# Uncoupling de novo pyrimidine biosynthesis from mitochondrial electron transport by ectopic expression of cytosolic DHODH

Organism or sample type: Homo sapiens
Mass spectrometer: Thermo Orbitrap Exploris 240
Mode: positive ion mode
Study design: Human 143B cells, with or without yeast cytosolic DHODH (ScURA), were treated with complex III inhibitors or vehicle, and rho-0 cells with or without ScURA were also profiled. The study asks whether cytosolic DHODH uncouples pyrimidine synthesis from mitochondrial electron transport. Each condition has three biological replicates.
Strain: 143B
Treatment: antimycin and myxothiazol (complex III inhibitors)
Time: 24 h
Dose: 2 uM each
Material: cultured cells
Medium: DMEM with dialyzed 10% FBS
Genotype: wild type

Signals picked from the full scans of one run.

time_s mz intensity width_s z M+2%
427 611.054 1.4e5 35 - -
427 475.551 1.3e5 22 - -
427 476.550 1.1e5 8 - -
427 71.037 1.0e5 9 - -
427 61.451 8.9e4 9 - -
427 823.067 8.8e4 25 - -
427 661.061 8.8e4 21 - -
427 61.229 8.7e4 25 - -
427 872.576 8.4e4 20 - -
427 178.267 8.0e4 15 - -
427 133.061 7.2e4 6 - -
427 255.195 6.2e4 16 - -
427 61.673 6.0e4 21 - -
428 289.041 9.1e5 46 - -
428 442.060 7.5e5 34 - -
428 450.048 6.5e5 38 - -
428 198.097 5.6e5 6 - -
428 872.077 4.9e5 29 - -
428 662.061 4.5e5 38 - -
428 656.070 3.3e5 35 - -
428 183.035 2.8e5 35 - -
428 234.041 1.9e5 40 - -
428 180.038 1.5e5 23 - -
428 714.565 1.4e5 22 - -
428 819.073 1.4e5 14 1 -
428 267.196 1.3e5 7 - -
428 579.561 1.0e5 6 - -
428 61.340 1.0e5 12 - -
428 654.072 9.3e4 13 - -
428 355.171 8.5e4 5 - -
428 264.108 8.0e4 6 - -
428 817.076 7.8e4 44 - -
428 282.155 7.6e4 19 - -
428 250.092 6.4e4 5 - -
429 344.041 7.1e5 38 - -
429 658.067 5.4e5 42 - -
429 609.057 5.2e5 32 - -
429 230.047 3.0e5 41 - -
429 870.080 2.3e5 21 - -
429 553.557 2.2e5 25 - -
429 397.045 1.4e5 31 - -
429 445.554 1.4e5 13 - -
429 256.081 1.3e5 7 - -
429 527.555 1.2e5 9 - -
429 210.134 1.0e5 17 - -
429 258.053 1.0e5 12 - -
429 297.243 8.6e4 22 - -
430 78.786 4.1e5 5 - -
430 711.054 3.8e5 10 - -
430 394.049 2.8e5 8 - -
430 505.048 1.5e5 6 - -
430 415.558 1.5e5 9 - -
430 284.047 1.4e5 4 - -
430 878.068 1.2e5 24 - -
430 224.113 1.1e5 13 - -
430 607.559 1.1e5 9 - -
430 577.562 9.1e4 4 - -
430 548.066 8.5e4 5 - -
431 608.059 7.1e5 27 - -
431 718.058 6.4e5 41 - -
431 341.045 4.9e5 33 - -
431 343.042 1.3e5 13 - -
431 298.186 1.0e5 23 - -
431 725.049 9.7e4 9 - -
431 420.051 9.1e4 20 - -
431 178.767 7.6e4 18 - -
432 472.555 4.3e5 29 - -
432 392.052 3.3e5 30 - -
432 85.028 1.5e5 6 - -
432 162.076 1.0e5 7 - -
433 180.087 7.3e5 6 - -
433 151.096 6.3e5 492 - -
433 164.029 4.4e5 6 - -
433 88.064 1.9e5 4 - -
433 233.113 1.7e5 6 - -
433 214.091 8.2e5 24 - -
433 436.084 7.3e5 5 - -
433 121.063 6.1e5 5 - -
433 271.226 4.9e5 18 - -
433 106.086 4.5e5 8 - -
433 194.117 3.5e5 27 - -
433 366.133 2.8e5 6 - -
433 166.063 1.3e5 6 - -
434 349.118 1.1e6 13 - -
434 446.159 9.0e5 9 - -
434 124.999 7.4e5 6 - -
434 416.097 6.6e5 5 - -
434 71.073 6.1e5 7 - -
434 226.926 5.5e5 9 - -
434 251.017 5.0e5 4 - -
434 64.778 4.3e5 7 - -
434 211.962 4.3e5 8 - -
434 250.051 4.2e5 6 - -
434 284.107 4.1e5 7 - -
434 86.096 3.8e5 7 - -
434 60.081 3.4e5 10 - -
434 335.095 3.4e5 8 - -
434 299.258 2.9e5 16 - -
434 196.118 2.8e5 21 - -
434 86.097 2.5e5 8 - -
434 399.138 2.4e5 6 - -
434 438.079 2.4e5 4 - -
434 252.144 2.4e5 14 - -
434 168.123 2.2e5 22 - -
434 206.991 1.8e5 4 - -
434 105.074 1.8e5 19 - -
434 128.071 1.5e5 13 - -
435 574.129 1.1e6 4 - -
435 269.094 7.5e5 6 2 -
435 552.147 6.2e5 5 - -
435 433.088 3.9e5 6 - -
435 240.144 2.4e5 16 - -
436 491.180 1.0e6 7 - -
436 262.103 5.2e5 5 - -
436 146.165 3.8e5 43 - -
436 221.019 3.8e5 8 - -
436 98.985 3.7e5 8 - -
436 485.141 3.7e5 3 - -
436 98.984 3.6e5 8 - -
436 456.056 2.5e5 7 - -
436 257.895 2.3e5 8 - -
436 72.081 2.3e5 14 - -
436 328.197 2.1e5 16 - -
436 214.012 1.9e5 7 - -
436 240.100 1.6e5 12 - -
437 469.198 1.0e6 8 1 -
437 397.646 7.0e5 4 2 -
437 794.298 4.3e5 4 - -
437 534.186 3.5e5 5 - -
437 259.104 3.2e5 5 - -
437 223.118 3.2e5 20 - -
437 284.170 3.0e5 528 - -
437 654.749 2.6e5 4 - -
437 327.008 2.1e5 7 - -
437 748.283 1.6e5 5 - -
438 258.090 8.7e5 9 - -
438 258.134 5.1e5 7 - -
438 362.084 3.5e5 9 - -
438 269.211 2.7e5 12 - -
438 427.160 2.3e5 8 - -
438 238.564 2.3e5 6 - -
438 245.107 1.6e5 7 - -
439 688.115 3.5e5 16 - -
439 241.216 1.5e5 8 - -
440 194.102 8.5e5 12 1 -
440 258.083 4.0e5 11 - -
440 148.043 2.7e5 10 - -
440 241.155 2.5e5 21 - -
440 245.080 1.8e5 4 - -
440 225.196 1.6e5 9 - -
440 344.228 1.4e5 10 - -
440 213.095 1.2e5 11 - -
441 190.107 1.1e6 19 1 -
441 230.096 7.7e5 14 1 -
441 284.080 5.5e5 8 - -
441 133.074 4.2e5 11 - -
441 427.089 2.4e5 6 - -
441 383.116 2.2e5 6 - -
441 530.122 1.6e5 5 - -
441 329.005 1.5e5 46 - -
441 297.242 1.3e5 33 - -
442 169.058 1.1e6 3 - -
442 789.131 1.9e5 5 - -
442 183.160 1.6e5 7 - -
442 811.113 1.3e5 4 - -
442 258.080 1.2e5 4 - -
442 386.169 1.1e5 9 - -
442 235.080 7.5e4 6 - -
442 130.159 6.9e4 9 - -
443 176.092 4.2e5 20 - -
443 148.004 2.4e5 6 - -
443 300.202 2.1e5 19 - -
443 343.165 1.2e5 7 - -
443 87.044 9.7e4 13 - -
443 828.271 8.4e4 7 - -
444 132.078 6.8e5 5 - -
444 328.187 1.0e5 6 - -
445 147.071 7.5e5 23 - -
445 686.099 5.9e5 8 1 -
445 587.176 2.5e5 11 - -
445 191.040 1.5e5 7 - -
445 163.133 1.1e5 10 - -
445 130.063 7.4e4 4 - -
446 83.060 2.5e5 11 - -
446 151.048 1.9e5 21 - -
446 212.088 1.3e5 8 - -
446 166.086 9.4e4 13 - -
446 689.118 8.9e4 7 - -
447 235.634 2.1e5 11 2 -
447 212.102 1.1e5 5 - -
447 193.134 1.0e5 9 - -
447 365.087 9.8e4 6 - -
447 159.076 9.1e4 6 - -
447 240.144 2.6e5 14 - -
447 315.127 2.4e5 18 - -
447 541.161 1.9e5 6 - -
447 498.124 1.8e5 7 - -
447 275.135 1.2e5 8 - -
447 285.174 8.8e4 6 - -
447 185.117 7.6e4 6 - -
